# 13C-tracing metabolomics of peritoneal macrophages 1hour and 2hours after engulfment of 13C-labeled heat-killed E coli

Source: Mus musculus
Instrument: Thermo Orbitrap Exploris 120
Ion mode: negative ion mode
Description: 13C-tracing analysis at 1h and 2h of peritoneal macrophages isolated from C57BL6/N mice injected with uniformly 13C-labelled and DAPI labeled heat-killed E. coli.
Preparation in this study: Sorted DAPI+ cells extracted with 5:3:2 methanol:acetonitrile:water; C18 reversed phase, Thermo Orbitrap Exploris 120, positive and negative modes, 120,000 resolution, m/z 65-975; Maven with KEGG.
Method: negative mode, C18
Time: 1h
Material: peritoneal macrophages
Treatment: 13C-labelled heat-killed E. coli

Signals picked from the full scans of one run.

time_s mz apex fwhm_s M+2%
180 396.296 1.0e5 7 -
180 345.174 9.7e4 2 -
180 546.240 8.5e4 5 -
180 513.303 7.6e4 2 -
180 591.333 1.8e5 14 -
181 127.341 1.3e5 1 -
181 80.002 1.2e5 33 -
181 781.475 7.9e4 2 -
181 365.280 5.4e5 15 -
181 369.268 4.5e5 1 -
181 509.383 3.4e5 6 -
181 313.165 1.3e5 2 -
181 337.019 8.2e4 2 -
181 291.210 8.2e5 2 34
181 138.890 2.8e5 15 -
181 495.318 2.3e5 3 -
181 469.309 1.8e5 2 -
181 660.381 1.3e5 3 -
181 65.170 1.1e5 2 -
181 309.174 1.1e5 6 -
181 365.240 9.9e4 2 -
181 511.473 5.1e5 2 -
181 276.058 3.7e5 45 -
181 65.059 3.4e5 2 -
181 289.070 2.2e5 3 -
181 301.239 1.8e5 2 -
181 271.287 1.2e5 2 -
181 533.456 1.2e5 1 -
181 429.244 1.0e5 2 -
181 374.132 9.5e4 2 -
181 583.399 8.2e4 4 -
182 487.268 8.0e5 79 -
182 729.626 6.5e5 3 13
182 369.267 6.0e5 5 -
182 417.341 5.2e5 4 -
182 313.192 2.6e5 3 -
182 682.547 8.6e4 3 -
182 561.438 3.1e5 3 -
182 91.317 2.8e5 2 -
182 483.328 2.5e5 10 -
182 127.341 1.6e5 5 -
182 712.486 1.5e5 3 -
182 315.254 1.4e5 33 -
182 402.142 1.3e5 4 -
182 734.436 8.6e4 2 -
182 741.506 8.2e4 2 -
182 899.602 5.4e5 3 -
182 509.342 2.1e5 2 -
182 780.472 2.0e5 7 -
182 896.587 2.0e5 2 -
182 65.260 2.0e5 62 -
182 684.456 1.5e5 16 -
182 735.479 1.4e5 3 -
182 389.296 1.3e5 2 -
182 745.558 1.2e5 13 -
182 411.234 1.2e5 9 -
182 783.501 8.8e4 2 -
182 768.512 8.0e4 3 -
182 365.284 2.3e5 4 -
182 160.911 1.7e5 2 -
182 846.559 1.4e5 3 -
182 511.334 1.3e5 4 -
182 740.539 1.2e5 6 -
182 413.231 7.9e4 5 -
183 83.025 5.4e5 3 -
183 514.358 4.3e5 3 -
183 509.337 3.8e5 51 -
183 123.902 3.2e5 39 -
183 91.317 2.7e5 1 -
183 827.581 1.0e5 2 -
183 370.270 7.7e4 3 -
183 80.917 6.1e5 7 -
183 659.379 2.8e5 36 -
183 422.150 1.9e5 3 -
183 499.250 1.7e5 36 -
183 178.067 1.1e5 4 -
183 383.257 9.1e4 5 -
183 161.914 1.4e5 3 -
183 819.496 1.1e5 8 -
183 525.357 9.8e4 4 -
183 311.981 9.7e4 7 -
183 699.516 8.8e4 4 -
184 848.650 2.4e5 10 -
184 823.441 1.3e5 16 -
184 470.261 1.3e5 5 -
184 362.283 1.0e5 2 -
184 377.237 6.1e5 2 -
184 755.641 2.4e5 3 -
184 178.913 1.1e5 2 -
184 687.981 1.0e5 5 -
184 84.009 4.8e5 14 -
184 339.207 1.1e5 2 -
184 722.471 1.1e5 6 -
184 392.317 1.1e5 9 -
184 680.474 1.1e5 2 -
184 887.563 1.1e5 4 -
184 828.568 1.1e5 3 -
184 818.592 1.1e5 3 -
184 587.454 1.1e5 2 -
184 445.256 8.8e4 10 -
